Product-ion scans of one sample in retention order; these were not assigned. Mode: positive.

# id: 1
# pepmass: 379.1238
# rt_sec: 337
105.0333 5.63
125.0645 4.88
135.0837 6.07
147.1201 5.38
149.0623 10.08
183.0820 5.19
215.0254 13.51
235.0969 4.75
267.0652 5.76
377.2000 6.07
377.2391 8.07
379.1231 100.00
$$$$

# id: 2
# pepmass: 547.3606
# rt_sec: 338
81.0722 2.84
95.0873 2.68
97.1046 12.51
107.0872 4.68
123.0828 4.79
125.0992 38.46
126.1034 3.51
135.0835 2.93
143.1110 5.55
149.0639 4.47
153.0945 3.44
171.1048 14.95
189.1166 23.34
199.1373 4.36
217.1479 13.69
227.1332 14.15
233.0833 15.47
245.1429 9.65
261.1161 3.42
295.1944 5.30
307.1033 3.85
335.2245 7.43
337.1114 100.00
338.1171 20.72
339.1187 3.92
359.2503 9.49
360.2549 2.82
369.2355 15.72
371.2196 3.32
387.2455 26.82
388.2499 11.12
431.2834 3.46
433.3041 4.72
511.3339 4.72
529.3463 13.04
545.3561 13.66
$$$$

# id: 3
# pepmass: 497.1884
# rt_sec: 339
89.0621 1.99
105.0365 1.00
133.0899 2.07
135.0853 0.81
149.0618 2.63
151.1220 0.81
157.0885 1.80
184.0804 0.85
197.0159 1.70
198.0824 0.82
215.0244 1.85
226.1449 0.81
233.0846 13.32
234.0889 1.10
237.0749 1.13
259.0966 1.34
261.1161 13.83
262.1184 2.37
267.0621 1.35
269.1419 1.10
283.1806 1.05
285.0713 3.34
287.1286 0.81
305.1057 1.88
375.1470 1.39
381.1026 15.76
382.1039 2.60
463.3772 1.38
495.2972 0.94
497.1889 100.00
$$$$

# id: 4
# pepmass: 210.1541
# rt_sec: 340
77.0408 5.45
79.0537 2.60
80.0511 3.02
94.0681 20.24
95.0514 11.33
105.0364 100.00
106.0391 7.16
106.0687 3.02
107.0772 10.48
108.0841 12.45
140.0722 6.47
149.0644 48.22
150.0661 3.88
164.1472 54.59
165.1513 4.50
210.1543 10.55
$$$$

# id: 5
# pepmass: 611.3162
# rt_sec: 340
97.1047 6.23
149.0649 11.86
149.1019 5.02
171.1075 7.26
189.1184 5.51
209.1158 6.53
211.0986 6.53
217.0502 8.41
227.1276 8.47
249.1112 6.84
261.1148 6.96
262.1188 6.41
267.1622 14.16
285.0717 5.20
325.1945 6.17
337.1156 8.77
337.2433 6.17
338.1176 8.35
365.1445 32.30
366.1452 6.71
369.1825 6.65
371.2118 11.43
389.0969 5.63
399.0530 5.02
399.0862 15.19
401.2311 4.96
409.2256 5.51
417.0918 8.95
421.2335 7.08
423.2074 21.53
437.2223 8.11
451.2296 6.41
455.2053 5.51
489.3500 5.75
609.3257 18.46
611.3211 100.00
$$$$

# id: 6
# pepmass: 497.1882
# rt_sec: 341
105.0371 1.09
149.0616 1.28
157.0869 1.39
215.0290 0.72
233.0833 31.81
234.0865 4.21
261.1146 4.13
285.0701 0.91
305.1058 1.50
375.1486 0.69
381.1024 28.88
382.1053 6.60
383.1144 1.28
497.1883 100.00
$$$$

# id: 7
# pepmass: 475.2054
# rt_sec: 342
105.0363 13.79
149.0268 4.09
149.0632 100.00
150.0672 9.78
163.0778 7.14
193.0552 2.76
193.0892 3.51
257.1041 3.69
361.1355 2.42
429.3452 2.23
473.3120 3.25
$$$$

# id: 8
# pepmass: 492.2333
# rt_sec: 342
105.0368 12.41
106.0380 2.62
149.0283 6.54
149.0631 100.00
150.0664 13.77
163.0784 6.35
193.0543 2.78
193.0912 6.70
233.0838 36.21
277.0743 2.34
381.1032 30.47
489.2644 2.11
489.3038 3.91
489.3367 3.41
$$$$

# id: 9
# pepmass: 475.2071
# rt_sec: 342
95.0886 2.70
105.0361 34.59
113.0642 2.19
117.0920 2.41
125.0989 2.19
145.1060 3.81
149.0261 12.45
149.0632 100.00
150.0657 11.70
151.0729 2.75
161.0408 5.90
163.0786 35.03
163.1164 2.14
164.0816 3.76
173.1313 2.55
177.1684 2.26
193.0557 2.75
193.0903 4.46
215.0234 2.41
223.0957 2.34
233.0837 2.43
245.0743 3.13
257.1036 11.29
261.1155 4.70
263.0890 2.12
301.1104 3.01
355.1774 11.19
356.1795 3.56
361.1332 6.34
415.1956 10.19
429.3450 3.16
457.3195 2.77
472.2669 3.66
473.2697 5.51
473.3121 6.62
475.2126 10.06
$$$$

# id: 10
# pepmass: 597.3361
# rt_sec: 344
97.1037 1.80
125.0977 3.36
149.0626 1.03
171.1061 1.33
183.1031 1.49
189.1153 3.07
193.0866 1.07
211.0988 4.96
212.1026 1.07
215.0271 1.00
227.1322 5.44
228.1378 1.44
249.1131 1.11
261.1113 1.07
281.1411 1.34
285.1246 1.24
301.1797 0.96
337.1190 1.11
365.1448 1.10
369.2018 0.94
371.2083 2.13
387.2459 4.43
388.2491 1.97
389.2372 1.24
407.0618 3.91
408.0692 1.14
409.2272 21.70
410.2321 5.32
411.2284 1.20
415.2428 1.11
437.2219 7.46
438.2270 1.98
594.4175 1.23
595.2435 0.96
595.3565 11.66
597.3345 100.00
$$$$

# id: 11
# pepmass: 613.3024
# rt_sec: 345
89.0630 5.88
97.1043 6.01
107.0889 5.88
109.1025 5.75
125.0994 16.72
133.0899 10.58
139.0798 5.55
153.0945 9.93
171.1058 7.06
189.1145 11.49
227.1317 39.14
228.1373 5.81
233.0782 6.60
261.1140 13.20
263.0858 25.22
285.1039 11.24
301.1002 13.84
303.1259 8.42
337.1100 15.34
365.1548 14.50
366.1461 6.01
367.1584 6.27
387.1808 6.79
395.1880 6.07
425.1325 9.08
425.1917 100.00
426.1958 22.34
443.2139 7.25
453.1881 15.61
454.1932 12.73
471.1965 12.67
472.1997 5.88
610.3364 7.64
611.2795 12.81
611.3510 24.23
613.3000 81.01
$$$$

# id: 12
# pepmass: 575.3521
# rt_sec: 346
83.0875 3.86
97.1035 8.12
107.0864 4.45
125.0986 29.37
126.1018 3.05
135.0817 2.81
143.1102 6.18
153.0950 6.79
171.1039 10.46
189.1153 33.76
190.1218 3.30
227.1326 34.42
228.1337 6.16
233.0828 6.82
245.1426 19.35
261.1153 68.41
262.1201 12.49
263.1207 2.93
335.2245 5.38
337.1111 100.00
337.2409 2.96
338.1127 16.67
339.1194 3.38
363.2172 2.91
365.1426 36.45
366.1476 8.45
369.2354 16.82
370.2347 3.27
387.2442 20.85
388.2480 4.21
397.2310 5.11
415.2409 15.45
539.3309 5.53
557.3408 8.60
558.3459 2.91
573.3126 3.33
$$$$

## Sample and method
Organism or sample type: Homo sapiens
Mass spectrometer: maXis
Preparation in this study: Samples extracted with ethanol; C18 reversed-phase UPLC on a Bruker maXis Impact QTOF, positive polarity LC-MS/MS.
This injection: clinical group: healthy late preterm infant; method: C18 RP-UPLC maXis Impact positive mode; material: oral cavity swab
Tags: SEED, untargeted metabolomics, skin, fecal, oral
